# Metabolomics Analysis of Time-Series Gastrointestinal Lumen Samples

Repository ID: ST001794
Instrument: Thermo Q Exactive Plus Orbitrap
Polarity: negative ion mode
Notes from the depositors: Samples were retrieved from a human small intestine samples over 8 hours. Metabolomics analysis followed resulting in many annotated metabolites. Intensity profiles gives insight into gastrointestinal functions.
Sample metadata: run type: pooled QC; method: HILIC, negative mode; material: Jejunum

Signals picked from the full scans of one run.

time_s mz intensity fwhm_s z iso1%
459 349.016 9.6e4 2 1 15
459 91.002 5.8e5 1 - -
459 85.028 2.4e5 1 - -
459 132.866 2.1e5 7 - -
459 95.012 1.1e5 5 - -
460 131.033 5.2e5 1 - -
460 221.092 8.2e4 2 - -
460 233.066 4.6e5 13 - -
460 87.007 4.2e5 15 1 4
460 133.049 2.2e5 4 - -
460 115.919 1.6e5 2 - -
460 91.002 6.7e5 3 - -
460 149.044 3.5e5 9 - -
460 85.028 2.7e5 3 1 5
460 95.012 1.5e5 7 1 3
462 265.118 1.0e5 3 1 16
462 182.027 5.1e5 2 1 9
462 133.049 2.6e5 2 - -
462 367.104 2.0e5 9 1 17
462 125.023 1.3e5 11 - -
462 215.036 1.1e5 3 - -
462 291.041 1.1e5 3 1 14
462 359.028 8.1e4 3 1 7
462 181.059 1.1e5 11 - -
462 131.033 5.8e5 3 - -
462 100.932 5.0e5 6 - -
462 90.026 1.8e5 4 - -
463 413.129 1.2e5 12 - -
463 162.047 1.0e5 11 - -
464 222.097 9.2e4 3 - -
464 131.033 5.7e5 3 - -
464 269.087 4.2e5 13 - -
464 133.049 2.4e5 5 - -
464 75.007 3.0e5 2 - -
465 102.955 1.1e5 2 - -
466 115.919 1.8e5 9 - -
466 255.071 1.3e5 4 1 8
466 116.927 1.0e5 2 - -
466 175.023 8.9e4 5 - -
466 75.007 3.5e5 4 1 2
